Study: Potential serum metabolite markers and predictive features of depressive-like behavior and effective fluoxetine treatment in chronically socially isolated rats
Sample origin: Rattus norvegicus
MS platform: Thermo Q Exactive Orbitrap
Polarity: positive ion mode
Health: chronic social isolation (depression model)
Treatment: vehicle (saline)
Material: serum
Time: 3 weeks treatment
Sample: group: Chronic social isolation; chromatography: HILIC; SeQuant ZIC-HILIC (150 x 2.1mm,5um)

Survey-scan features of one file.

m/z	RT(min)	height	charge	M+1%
207.076	2.92	2.1e5	-	-
483.342	2.92	2.1e5	-	-
70.065	2.92	1.7e5	-	-
273.144	2.92	1.4e5	-	-
157.097	2.92	1.2e5	-	-
112.075	2.92	9.1e4	-	-
116.053	2.97	1.1e6	-	-
163.057	2.97	9.5e5	-	-
61.040	2.97	8.4e5	-	-
120.065	2.97	6.7e5	-	-
128.061	2.97	5.4e5	-	-
99.026	2.97	4.9e5	-	-
100.021	2.97	1.6e5	-	-
317.061	3.03	1.4e6	-	-
189.046	3.03	1.3e6	-	-
454.209	3.03	9.0e5	-	-
84.057	3.03	7.7e5	-	-
83.058	3.03	6.6e5	-	-
357.156	3.03	3.7e5	-	-
163.055	3.03	3.2e5	-	-
370.366	3.03	1.4e5	-	-
154.041	3.03	1.0e5	-	-
162.054	3.08	7.9e5	-	-
238.122	3.08	6.6e5	-	-
115.054	3.08	5.4e5	-	-
238.057	3.08	5.2e5	-	-
238.196	3.08	3.6e5	-	-
238.137	3.08	3.5e5	-	-
238.133	3.08	3.3e5	-	-
238.072	3.08	3.1e5	-	-
238.068	3.08	3.0e5	-	-
130.077	3.08	2.4e5	-	-
142.023	3.08	2.1e5	-	-
137.014	3.08	1.8e5	-	-
144.056	3.08	1.7e5	-	-
125.009	3.08	1.6e5	-	-
130.065	3.08	1.2e5	-	-
495.652	3.08	1.1e5	-	-
83.052	3.08	1.0e5	-	-
83.068	3.08	9.6e4	-	-
157.088	3.08	9.0e4	-	-
83.080	3.08	6.0e4	-	-
165.046	3.13	1.4e6	-	-
128.062	3.13	1.2e6	-	-
151.030	3.13	9.7e5	1	10
475.190	3.13	8.8e5	1	31
115.053	3.13	8.7e5	1	14
60.023	3.13	8.5e5	-	-
153.069	3.13	7.5e5	-	-
141.010	3.13	6.7e5	-	-
140.026	3.13	5.8e5	-	-
168.080	3.13	5.2e5	-	-
138.994	3.13	4.1e5	-	-
248.083	3.13	3.8e5	-	-
118.065	3.13	3.2e5	-	-
143.085	3.13	2.8e5	-	-
177.046	3.13	2.4e5	-	-
149.014	3.13	2.3e5	-	-
144.093	3.13	2.1e5	-	-
416.109	3.13	2.1e5	-	-
141.069	3.13	1.7e5	-	-
154.073	3.13	1.6e5	-	-
101.071	3.13	1.6e5	-	-
167.039	3.13	1.5e5	-	-
182.036	3.13	1.5e5	-	-
138.009	3.13	1.4e5	-	-
60.274	3.13	1.4e5	-	-
127.053	3.13	1.3e5	-	-
170.096	3.13	1.2e5	-	-
77.037	3.13	1.1e5	-	-
91.053	3.13	9.9e4	-	-
67.053	3.13	9.4e4	-	-
89.037	3.13	8.7e4	-	-
110.020	3.13	8.0e4	-	-
191.062	3.13	7.7e4	-	-
83.050	3.13	7.3e4	-	-
238.075	3.19	9.7e5	-	-
251.121	3.19	8.3e5	-	-
239.089	3.19	7.8e5	-	-
129.069	3.19	5.9e5	1	16
154.077	3.19	5.1e5	-	-
116.061	3.19	4.7e5	-	-
719.192	3.19	2.6e5	-	-
114.010	3.19	2.4e5	-	-
237.091	3.19	2.1e5	-	-
143.007	3.19	2.0e5	-	-
152.062	3.19	2.0e5	-	-
91.950	3.19	1.5e5	-	-
83.064	3.19	1.4e5	-	-
83.055	3.19	1.4e5	-	-
192.057	3.19	1.0e5	-	-
156.080	3.19	8.2e4	-	-
83.040	3.19	7.7e4	-	-
140.991	3.19	7.2e4	-	-
304.299	3.24	1.1e6	-	-
86.096	3.30	4.6e5	-	-
281.079	3.30	4.4e5	-	-
278.174	3.30	2.9e5	-	-
748.514	3.30	2.4e5	-	-
137.045	3.35	5.6e5	-	-
414.130	3.35	1.1e5	-	-
195.122	3.35	1.0e5	-	-
179.025	3.35	8.6e4	-	-
142.077	3.35	7.3e4	-	-
139.119	3.35	5.0e4	-	-
342.336	3.41	6.1e5	1	19
640.440	3.41	4.4e5	1	40
170.117	3.41	4.2e5	-	-
368.424	3.41	4.1e5	-	-
366.335	3.41	3.8e5	-	-
148.075	3.41	3.5e5	-	-
370.367	3.41	3.2e5	1	22
130.159	3.41	2.8e5	-	-
280.047	3.41	2.4e5	-	-
152.070	3.41	1.7e5	-	-
368.351	3.41	1.6e5	-	-
184.060	3.41	1.2e5	-	-
224.054	3.41	5.3e4	-	-
186.076	3.41	4.9e4	-	-
61.042	3.46	9.5e5	-	-
773.525	3.46	3.2e5	1	44
227.102	3.46	3.2e5	-	-
403.240	3.46	2.3e5	-	-
267.133	3.46	2.2e5	-	-
335.021	3.46	1.9e5	-	-
777.520	3.46	1.9e5	1	57
350.268	3.46	1.2e5	-	-
228.195	3.46	1.1e5	-	-
363.066	3.46	8.3e4	-	-
170.081	3.46	7.5e4	-	-
289.139	3.46	7.0e4	-	-
177.065	3.46	4.5e4	-	-
174.076	3.46	3.6e4	-	-
255.064	3.51	6.5e4	-	-
163.030	3.56	9.1e5	-	-
189.046	3.56	8.3e5	-	-
165.010	3.56	7.0e5	-	-
103.063	3.56	6.8e5	-	-
284.330	3.56	6.2e5	1	15
219.174	3.56	5.1e5	-	-
165.046	3.56	4.9e5	-	-
128.062	3.56	4.4e5	-	-
208.070	3.56	3.8e5	-	-
138.994	3.56	2.4e5	-	-
153.069	3.56	2.4e5	-	-
116.061	3.56	1.3e5	-	-
152.061	3.56	1.0e5	-	-
121.068	3.56	7.3e4	-	-
132.055	3.56	6.1e4	-	-
100.112	3.56	4.5e4	-	-
267.171	3.56	4.4e4	-	-
122.084	3.56	3.8e4	-	-
124.075	3.56	3.5e4	-	-
102.062	3.62	3.5e5	-	-
165.028	3.62	2.8e5	-	-
139.050	3.62	2.8e5	-	-
402.130	3.62	2.0e5	-	-
390.335	3.62	2.0e5	-	-
248.083	3.62	2.0e5	-	-
471.036	3.62	1.0e5	-	-
723.076	3.62	7.3e4	-	-
79.050	3.62	5.2e4	-	-
121.028	3.67	1.4e6	-	-
253.048	3.67	8.7e5	1	8
363.209	3.67	7.0e5	-	-
196.060	3.67	6.6e5	-	-
294.063	3.67	2.3e5	-	-
488.062	3.67	1.8e5	-	-
244.027	3.67	1.5e5	-	-
429.371	3.67	1.3e5	-	-
144.065	3.73	8.0e5	-	-
151.061	3.73	4.8e5	-	-
244.190	3.73	3.4e5	-	-
299.159	3.73	2.5e5	-	-
194.117	3.73	6.9e4	-	-
150.055	3.78	2.3e5	-	-
83.068	3.78	8.8e4	-	-
144.982	3.84	8.8e5	-	-
148.042	3.84	5.9e5	-	-
221.201	3.84	3.2e5	-	-
221.080	3.84	2.2e5	-	-
152.050	3.84	1.3e5	-	-
147.091	3.89	1.0e6	-	-
77.038	3.89	5.8e5	-	-
224.103	3.89	5.8e5	-	-
71.989	3.89	5.7e5	-	-
256.091	3.89	5.4e5	-	-
120.080	3.89	5.1e5	-	-
105.069	3.89	4.0e5	-	-
103.053	3.89	3.5e5	-	-
118.065	3.89	2.7e5	-	-
191.063	3.89	2.3e5	-	-
205.078	3.89	2.2e5	-	-
130.065	3.89	2.0e5	-	-
269.095	3.89	2.0e5	-	-
121.088	3.89	1.9e5	-	-
554.323	3.89	1.5e5	-	-
149.071	3.89	1.4e5	-	-
101.071	3.89	1.3e5	-	-
131.073	3.89	8.9e4	-	-
79.041	3.89	7.3e4	-	-
257.112	3.95	8.8e5	-	-
112.050	3.95	6.1e5	-	-
83.058	3.95	5.8e5	-	-
154.061	3.95	5.0e5	-	-
126.055	3.95	1.6e5	-	-
162.055	3.95	1.1e5	-	-
90.055	4.00	8.7e5	-	-
286.102	4.00	5.1e5	-	-
393.182	4.00	4.0e5	-	-
393.219	4.00	2.9e5	-	-
122.096	4.00	2.0e5	-	-
165.010	4.05	1.4e6	1	7
189.046	4.05	1.4e6	1	14
165.046	4.05	1.1e6	-	-
128.062	4.05	1.0e6	1	11
151.030	4.05	8.1e5	-	-
84.057	4.05	7.0e5	-	-
60.023	4.05	6.1e5	-	-
240.079	4.05	5.7e5	-	-
273.105	4.05	5.2e5	-	-
237.105	4.05	5.2e5	-	-
154.023	4.05	5.0e5	-	-
141.010	4.05	5.0e5	-	-
83.063	4.05	4.6e5	-	-
64.016	4.05	4.5e5	-	-
154.077	4.05	4.2e5	-	-
108.068	4.05	4.0e5	-	-
153.069	4.05	3.6e5	-	-
138.994	4.05	2.3e5	-	-
293.131	4.05	2.0e5	-	-
248.083	4.05	2.0e5	-	-
143.007	4.05	1.9e5	-	-
177.046	4.05	1.5e5	-	-
495.669	4.05	6.7e4	-	-
82.042	4.05	5.4e4	-	-
241.093	4.11	1.1e6	-	-
238.079	4.11	8.6e5	-	-
83.058	4.11	7.3e5	-	-
83.058	4.11	6.5e5	-	-
115.054	4.11	6.4e5	-	-
129.070	4.11	6.1e5	1	17
240.112	4.11	4.3e5	-	-
168.080	4.11	3.5e5	-	-
237.999	4.11	2.8e5	-	-
143.085	4.11	2.7e5	-	-
430.388	4.11	2.2e5	-	-
428.372	4.11	2.1e5	-	-
152.061	4.11	1.4e5	-	-
181.053	4.16	3.7e5	-	-
374.191	4.16	1.0e5	-	-
517.329	4.22	9.6e5	1	31
402.357	4.22	6.3e5	-	-
449.246	4.22	4.5e5	1	21
174.076	4.22	2.2e5	-	-
227.083	4.22	6.8e4	-	-
222.184	4.22	5.3e4	-	-
125.071	4.22	2.6e4	-	-
267.115	4.27	5.1e5	1	13
230.175	4.27	5.0e5	1	12
402.130	4.27	2.8e5	-	-
522.285	4.27	1.5e5	-	-
404.127	4.27	9.2e4	-	-
184.169	4.27	9.1e4	-	-
410.265	4.27	5.2e4	-	-
205.133	4.33	9.3e5	1	11
500.303	4.33	5.7e5	1	35
116.070	4.33	5.7e5	-	-
60.045	4.33	5.4e5	-	-
90.055	4.33	4.3e5	-	-
464.282	4.33	4.1e5	1	29
83.058	4.33	3.8e5	-	-
168.065	4.33	3.1e5	1	10
150.055	4.33	3.0e5	-	-
482.292	4.33	1.9e5	1	36
146.060	4.33	1.3e5	-	-
531.309	4.33	1.1e5	1	28
400.247	4.33	6.7e4	-	-
180.047	4.33	6.7e4	-	-
454.294	4.33	6.7e4	-	-
196.169	4.33	5.5e4	-	-
197.074	4.33	5.4e4	-	-
305.086	4.33	5.2e4	-	-
295.059	4.33	3.9e4	-	-
177.066	4.33	3.4e4	-	-
136.076	4.33	3.1e4	-	-
122.060	4.33	2.6e4	-	-
277.200	4.33	2.5e4	-	-
489.276	4.33	2.4e4	-	-
188.091	4.33	2.3e4	-	-
129.054	4.33	2.2e4	-	-
182.081	4.33	2.0e4	-	-
286.237	4.33	2.0e4	-	-
104.107	4.38	1.0e6	-	-
400.115	4.38	9.5e5	1	19
88.039	4.38	5.3e5	-	-
191.063	4.38	1.7e5	-	-
235.089	4.38	1.4e5	1	15
505.193	4.38	1.3e5	-	-
232.154	4.38	1.3e5	-	-
120.081	4.38	9.0e4	-	-
132.081	4.38	8.9e4	-	-
63.274	4.38	8.8e4	-	-
375.336	4.38	6.1e4	-	-
242.011	4.38	4.5e4	-	-
83.049	4.38	4.3e4	-	-
211.108	4.38	4.2e4	-	-
163.061	4.38	4.0e4	-	-
240.195	4.38	3.6e4	-	-
204.086	4.38	2.5e4	-	-
347.142	4.38	2.4e4	-	-
149.076	4.38	2.3e4	-	-
92.037	4.38	2.2e4	-	-
186.076	4.38	2.0e4	-	-
188.201	4.44	4.6e5	-	-
135.063	4.44	2.9e5	-	-
174.051	4.44	1.5e5	-	-
137.046	4.44	1.2e5	-	-
217.056	4.44	1.2e5	-	-
304.128	4.44	9.0e4	-	-
233.113	4.44	8.6e4	-	-
251.077	4.44	8.5e4	-	-
247.038	4.44	4.5e4	-	-
223.988	4.44	2.6e4	-	-
253.048	4.44	2.1e4	-	-
265.129	4.49	1.4e5	-	-
274.273	4.49	7.6e4	-	-
449.210	4.49	5.5e4	-	-
409.178	4.49	3.8e4	-	-
200.091	4.49	2.7e4	-	-
396.185	4.49	2.6e4	-	-
256.091	4.49	2.3e4	-	-
90.055	4.55	4.5e5	-	-
423.230	4.55	4.0e5	1	22
132.044	4.55	1.7e5	-	-
267.133	4.55	9.4e4	-	-
278.211	4.55	8.8e4	-	-
285.144	4.55	8.3e4	-	-
178.133	4.55	8.1e4	-	-
309.155	4.55	7.0e4	-	-
336.110	4.55	5.4e4	-	-
100.039	4.55	5.0e4	-	-
600.373	4.55	5.0e4	-	-
145.069	4.55	4.4e4	-	-
862.623	4.55	4.4e4	1	47
202.143	4.55	4.1e4	-	-
272.123	4.55	3.9e4	-	-
81.042	4.55	3.8e4	-	-
354.175	4.55	3.2e4	-	-
87.100	4.55	2.9e4	-	-
391.167	4.55	2.5e4	-	-
139.123	4.55	2.5e4	-	-
222.149	4.55	1.9e4	-	-
329.109	4.60	4.2e5	1	14
423.194	4.60	4.1e5	1	23
449.246	4.60	3.6e5	1	27
134.055	4.60	2.1e5	-	-
312.129	4.60	1.5e5	-	-
134.064	4.60	1.3e5	-	-
279.115	4.60	1.2e5	-	-
105.110	4.60	1.0e5	-	-
440.372	4.60	8.7e4	-	-
134.067	4.60	5.9e4	-	-
227.138	4.60	5.7e4	-	-
83.080	4.60	5.2e4	-	-
310.158	4.60	4.2e4	-	-
117.057	4.60	4.2e4	-	-
253.025	4.60	4.1e4	-	-
180.138	4.60	4.1e4	-	-
480.276	4.60	4.0e4	-	-
183.068	4.60	2.8e4	-	-
447.382	4.60	2.7e4	-	-
159.124	4.60	2.6e4	-	-
421.214	4.60	1.9e4	-	-
175.086	4.66	8.7e5	1	10
248.069	4.66	8.4e5	1	8
88.039	4.66	6.7e5	-	-
151.086	4.66	6.1e5	1	9
708.140	4.66	5.3e5	1	33
130.086	4.66	4.0e5	-	-
478.105	4.66	3.9e5	1	21
118.065	4.66	3.8e5	1	9
138.127	4.66	2.7e5	-	-
150.127	4.66	2.6e5	-	-
231.043	4.66	2.6e5	1	8
106.065	4.66	2.5e5	-	-
245.091	4.66	2.3e5	1	13
122.096	4.66	1.8e5	-	-
239.120	4.66	1.8e5	-	-
461.078	4.66	1.6e5	1	29
151.123	4.66	1.6e5	-	-
268.103	4.66	1.1e5	-	-
498.287	4.66	1.0e5	1	27
61.041	4.66	1.0e5	-	-
135.057	4.66	9.3e4	-	-
180.088	4.66	8.2e4	-	-
133.052	4.66	7.8e4	-	-
515.314	4.66	7.7e4	1	29
317.185	4.66	7.5e4	1	35
157.076	4.66	7.1e4	-	-
